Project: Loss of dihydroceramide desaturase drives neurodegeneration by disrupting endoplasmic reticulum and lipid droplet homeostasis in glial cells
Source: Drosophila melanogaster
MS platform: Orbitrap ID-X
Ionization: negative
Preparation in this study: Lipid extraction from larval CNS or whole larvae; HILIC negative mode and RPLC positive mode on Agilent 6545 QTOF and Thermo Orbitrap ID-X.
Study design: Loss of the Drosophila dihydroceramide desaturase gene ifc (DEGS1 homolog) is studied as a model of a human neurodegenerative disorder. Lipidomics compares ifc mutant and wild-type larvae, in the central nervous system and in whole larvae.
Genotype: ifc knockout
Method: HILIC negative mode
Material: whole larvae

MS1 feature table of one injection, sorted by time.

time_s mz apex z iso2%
222 142.999 8.0e4 - -
222 152.996 7.8e4 - -
222 202.071 3.7e4 - -
222 111.009 3.7e4 - -
222 255.032 2.7e4 3 -
222 344.035 2.7e4 - -
222 486.642 2.2e4 - -
222 173.489 2.0e4 - -
222 267.062 1.3e4 - -
222 112.988 1.3e4 - -
222 164.012 1.2e4 - -
223 254.698 1.2e5 - -
223 134.047 4.4e4 1 -
223 210.983 4.1e4 - -
223 155.046 2.5e4 - -
223 134.061 1.9e4 - -
223 228.010 1.5e4 - -
223 256.094 8.5e4 1 -
223 137.036 1.4e4 - -
223 447.209 1.3e4 - -
224 149.045 6.3e4 1 -
224 488.152 1.8e4 2 -
224 259.083 1.4e4 - -
224 285.022 1.2e4 - -
224 388.172 6.0e4 1 -
224 173.057 4.2e4 - -
224 267.081 3.0e4 - -
224 273.062 2.6e4 - -
224 227.023 1.7e4 - -
224 136.863 1.3e4 - -
224 976.309 1.2e4 1 -
224 96.970 1.9e5 - -
224 129.019 9.2e4 - -
224 163.061 6.2e4 1 -
224 174.077 5.1e4 - -
224 166.064 2.4e4 - -
224 314.101 1.8e4 - -
224 242.115 1.3e4 - -
224 305.088 1.2e4 - -
224 177.041 1.2e4 - -
225 149.045 1.3e5 1 -
225 187.098 8.0e4 1 -
225 278.124 7.9e4 1 -
225 233.078 6.1e4 1 -
225 267.065 4.6e4 - -
225 112.986 4.2e4 - -
225 247.002 3.2e4 - -
225 202.086 3.1e4 - -
225 255.110 2.8e4 - -
225 506.167 2.6e4 - -
225 486.643 2.5e4 2 -
225 572.134 2.3e4 - -
225 251.078 2.3e4 - -
225 279.099 2.3e4 - -
225 283.030 1.9e4 - -
225 342.566 1.9e4 - -
225 380.156 1.6e4 - -
225 686.143 1.6e4 - -
225 258.074 1.4e4 - -
225 774.250 1.4e4 1 -
225 508.165 1.3e4 - -
225 276.120 1.3e4 - -
225 81.046 1.3e4 - -
225 237.088 8.1e4 - -
225 249.062 7.9e4 1 7
225 116.072 7.5e4 - -
225 134.074 3.1e4 - -
225 315.072 3.0e4 - -
225 188.093 2.8e4 - -
225 199.028 2.5e4 - -
225 202.055 2.4e4 - -
225 319.097 2.1e4 - -
225 193.036 1.4e4 - -
225 124.988 1.4e4 - -
225 196.038 1.3e4 - -
226 293.114 9.9e4 1 -
226 205.083 9.9e4 - -
226 191.020 7.4e4 - -
226 258.054 3.5e4 - -
226 305.081 3.5e4 - -
226 202.084 2.9e4 - -
226 242.078 2.8e4 - -
226 125.036 2.6e4 - -
226 244.083 1.4e4 - -
226 219.051 1.4e4 - -
226 202.088 1.3e4 - -
226 89.025 1.9e5 - -
226 267.082 4.1e4 - -
226 157.052 2.7e4 - -
226 130.084 2.0e4 - -
226 145.062 1.5e4 - -
226 161.057 1.3e4 - -
226 102.020 1.3e4 - -
227 571.132 1.3e5 1 33
227 116.035 4.2e4 - -
227 171.103 3.0e4 - -
227 132.030 2.4e4 - -
227 96.977 2.2e4 - -
227 169.018 2.1e4 - -
227 133.051 1.5e4 - -
227 202.058 1.4e4 - -
227 88.004 5.6e4 - -
227 209.067 4.1e4 - -
227 217.108 2.9e4 - -
227 114.020 2.2e4 - -
227 506.167 2.2e4 - -
227 125.001 1.9e4 - -
227 185.082 1.8e4 - -
227 130.041 1.4e4 - -
228 173.489 2.7e4 - -
228 146.046 2.2e4 - -
228 130.083 1.4e4 - -
228 181.029 1.2e4 - -
229 91.022 8.7e4 - -
229 76.970 8.6e4 - -
229 268.071 7.3e4 - -
229 273.109 1.5e4 - -
229 78.959 1.2e4 - -
229 535.154 1.8e5 1 -
229 131.084 3.2e4 - -
229 136.034 1.3e4 - -
230 96.977 3.1e4 - -
230 803.238 2.8e4 1 -
230 194.082 1.9e4 - -
230 166.044 1.8e4 - -
230 91.022 1.2e5 - -
230 228.205 1.3e4 - -
230 99.020 7.4e4 - -
230 71.014 3.9e4 - -
230 130.931 3.2e4 - -
230 246.110 2.1e4 - -
230 171.077 2.1e4 - -
230 141.092 1.4e4 - -
230 470.189 1.4e4 - -
230 738.272 1.3e4 1 -
231 101.024 5.4e4 - -
231 91.030 5.1e4 1 -
231 803.238 2.7e4 1 -
231 289.056 2.4e4 - -
231 106.041 1.7e4 - -
231 307.105 1.5e4 - -
231 88.040 1.2e5 1 -
231 225.186 3.1e4 - -
231 323.098 2.1e4 - -
231 136.051 1.6e4 - -
232 175.072 3.6e4 - -
232 131.046 3.5e4 - -
232 329.029 1.5e4 - -
232 259.130 1.2e5 - -
232 143.035 4.1e4 1 -
232 323.079 3.1e4 1 -
232 267.084 2.5e4 - -
232 225.099 1.8e4 - -
232 227.104 1.3e4 - -
233 101.024 6.0e4 - -
233 141.021 3.2e4 - -
233 157.052 3.1e4 - -
233 232.094 2.7e4 - -
233 353.089 2.1e4 - -
233 383.083 1.5e4 - -
233 85.030 1.8e4 - -
233 215.093 1.6e4 - -
233 803.239 1.2e4 - -
234 91.030 5.3e4 - -
234 201.088 2.0e4 - -
234 260.134 1.3e4 - -
234 203.083 1.2e4 - -
234 112.052 7.3e4 - -
234 94.030 1.9e4 - -
235 83.025 9.3e4 - -
235 113.024 4.7e4 - -
235 71.014 4.6e4 - -
235 123.045 3.1e4 - -
235 145.014 2.0e4 - -
235 251.115 2.0e4 - -
235 150.023 5.0e4 - -
235 119.025 4.3e4 - -
235 87.009 3.3e4 - -
235 216.099 2.7e4 - -
236 74.025 3.4e4 - -
236 138.020 2.3e4 - -
237 114.056 3.7e4 - -
237 157.052 2.5e4 - -
237 190.072 1.7e4 - -
237 366.109 1.6e4 - -
237 267.066 1.5e4 - -
237 82.030 1.7e4 - -
237 159.031 1.3e4 - -
238 211.001 1.5e5 1 -
238 178.051 1.4e5 - -
238 367.105 7.9e4 1 -
238 114.936 3.1e4 - -
238 93.001 2.3e4 - -
238 366.108 1.9e4 - -
238 254.016 1.9e4 - -
238 111.082 1.7e4 - -
238 196.038 1.2e4 - -
238 166.054 8.5e4 - -
238 135.945 8.0e4 - -
238 112.052 6.5e4 - -
238 161.046 5.4e4 1 -
238 86.037 3.9e4 - -
238 90.010 3.5e4 - -
238 141.021 3.0e4 - -
238 433.195 2.5e4 - -
238 165.077 2.0e4 - -
238 207.051 1.8e4 - -
238 253.218 1.4e4 - -
238 96.976 1.3e4 - -
239 283.030 1.2e4 - -
240 83.025 8.7e4 - -
240 91.022 1.2e5 - -
240 207.078 3.0e4 1 -
240 157.052 2.6e4 - -
240 236.079 2.3e4 1 -
240 154.947 1.4e4 - -
241 135.945 7.6e4 - -
241 200.057 4.7e4 1 -
241 144.045 4.3e4 - -
241 242.115 3.1e4 1 -
241 103.040 2.9e4 - -
241 190.051 2.5e4 - -
241 146.061 1.9e4 - -
241 112.052 6.8e4 - -
242 95.980 5.3e4 - -
242 131.035 3.3e4 - -
242 159.031 1.2e4 - -
243 245.115 4.4e4 1 -
243 256.060 3.2e4 1 33
243 101.024 9.0e4 - -
243 129.019 7.6e4 - -
243 123.902 2.8e4 - -
243 458.117 2.8e4 1 -
244 76.970 1.1e5 - -
244 172.958 1.5e4 - -
244 124.015 7.5e4 - -
244 112.052 6.6e4 - -
244 100.040 2.2e4 - -
244 221.067 1.4e4 - -
245 130.090 3.6e4 - -
246 347.084 4.0e4 1 -
246 167.015 2.9e4 - -
246 357.031 2.7e4 - -
246 336.046 2.2e4 - -
246 167.029 1.7e4 - -
246 167.030 1.3e4 - -
246 167.011 1.3e4 - -
247 149.046 4.0e4 - -
247 119.035 3.4e4 - -
247 98.025 3.3e4 - -
247 114.936 3.3e4 - -
247 197.022 1.4e4 - -
247 99.020 7.0e4 - -
247 91.022 1.1e5 - -
247 173.489 2.0e4 - -
248 124.015 1.4e5 - -
248 671.108 1.6e4 - -
248 168.018 1.9e5 1 -
248 88.040 7.7e4 - -
248 130.090 1.7e4 - -
249 89.024 1.8e5 - -
249 114.056 2.8e4 - -
249 76.970 1.1e5 - -
249 135.945 6.7e4 - -
249 95.980 4.6e4 - -
249 98.025 3.0e4 - -
249 100.040 2.3e4 - -
249 182.032 1.8e4 - -
249 96.020 1.5e4 - -
250 101.024 7.0e4 - -
250 189.003 5.0e4 1 -
250 96.970 4.4e4 - -
250 136.052 1.3e4 - -
250 99.020 6.9e4 - -
251 91.030 5.2e4 - -
251 141.021 3.0e4 - -
251 103.004 2.4e4 - -
251 367.029 1.6e4 - -
251 97.041 3.4e4 - -
251 114.936 3.1e4 - -
251 253.120 1.9e4 1 -
252 166.975 4.6e4 - -
252 96.970 5.3e4 - -
252 173.488 1.5e4 - -
253 97.041 3.9e4 1 -
254 157.052 2.5e4 - -
254 363.079 6.2e4 - -
254 199.001 3.9e4 - -
254 141.021 2.9e4 1 -
254 171.066 1.9e4 - -
254 203.093 1.4e4 - -
254 130.041 1.3e4 - -
255 91.030 5.2e4 - -
256 136.943 3.5e4 - -
256 98.025 3.4e4 - -
256 227.045 1.8e4 2 -
257 128.035 1.8e5 - -
257 91.022 1.2e5 - -
257 166.054 9.1e4 1 -
257 129.019 7.1e4 - -
257 97.041 4.9e4 - -
257 243.062 4.9e4 1 -
257 90.010 3.4e4 - -
257 194.906 3.3e4 - -
257 242.078 3.2e4 1 -
257 165.040 6.5e4 - -
257 103.040 2.3e4 - -
257 117.929 1.3e4 - -
257 228.099 1.3e4 - -
257 130.041 1.2e4 - -
258 99.020 7.5e4 - -
258 99.926 1.7e4 - -
259 89.024 1.7e5 - -
259 178.051 1.4e5 - -
259 116.929 1.2e5 - -
259 304.034 7.8e4 1 -
259 130.931 3.7e4 - -
259 141.021 2.8e4 - -
259 455.098 1.5e4 - -
259 136.052 1.2e4 - -
259 171.077 2.4e4 1 -
259 116.025 2.2e4 - -
259 254.016 1.4e4 - -
260 91.030 5.3e4 - -
260 97.041 4.2e4 - -
260 93.001 2.2e4 - -
260 99.009 1.8e4 - -
260 204.086 1.9e5 - -
261 112.052 6.7e4 - -
261 236.078 4.1e4 - -
261 103.040 2.3e4 - -
261 157.052 2.2e4 - -
261 413.071 2.1e4 1 -
261 251.077 1.4e4 - -
262 91.022 1.3e5 - -
262 114.056 3.8e4 - -
262 113.036 2.8e4 - -
262 143.046 2.2e4 - -
262 232.094 1.7e4 - -
262 233.078 2.5e4 - -
262 204.080 1.6e4 - -
262 342.119 1.4e4 - -
263 151.061 9.5e4 - -
263 196.074 1.8e4 - -
263 134.895 4.8e4 - -
263 194.082 3.4e4 - -
264 116.051 1.4e5 - -
264 83.025 7.7e4 - -
264 142.066 4.4e4 - -
264 159.093 1.5e4 - -
265 112.052 6.8e4 - -
265 182.022 4.4e4 - -
265 225.065 2.2e4 - -
265 175.020 1.3e4 - -
265 91.030 5.3e4 - -
265 239.077 2.0e4 - -
265 166.044 1.6e4 - -
265 421.075 1.4e4 - -
265 180.067 1.3e4 - -
266 115.004 6.9e4 - -
266 157.052 2.1e4 - -
266 88.040 9.2e4 - -
266 135.945 7.9e4 - -
266 174.017 7.0e4 - -
266 495.184 1.5e4 1 -
266 230.067 1.4e4 - -
266 173.488 1.4e4 - -
266 211.001 1.2e4 - -
266 95.980 4.5e4 - -
266 341.072 1.2e4 - -
267 114.056 4.3e4 - -
267 327.072 1.3e4 - -
267 177.029 7.3e4 - -
268 267.074 5.4e4 - -
268 91.030 4.6e4 - -
268 123.902 3.8e4 - -
268 134.895 3.1e4 - -
268 91.022 1.1e5 - -
268 130.931 4.6e4 - -
268 130.041 1.2e4 - -
269 87.009 1.8e5 1 -
269 178.051 1.2e5 - -
269 76.970 1.0e5 - -
269 99.020 6.2e4 - -
269 146.082 5.7e4 1 -
269 96.977 3.8e4 - -
269 114.936 3.6e4 - -
269 115.004 1.6e5 1 -
269 174.017 8.4e4 - -
269 495.185 1.2e4 - -
270 359.042 7.2e4 1 -
270 351.056 4.5e4 - -
270 349.058 2.1e4 1 -
270 173.489 1.3e4 - -
270 341.072 1.3e4 - -
271 115.004 1.5e5 1 -
271 373.039 2.7e4 1 -
271 197.007 2.1e4 - -
271 245.114 2.1e4 1 -
271 358.046 1.7e4 - -
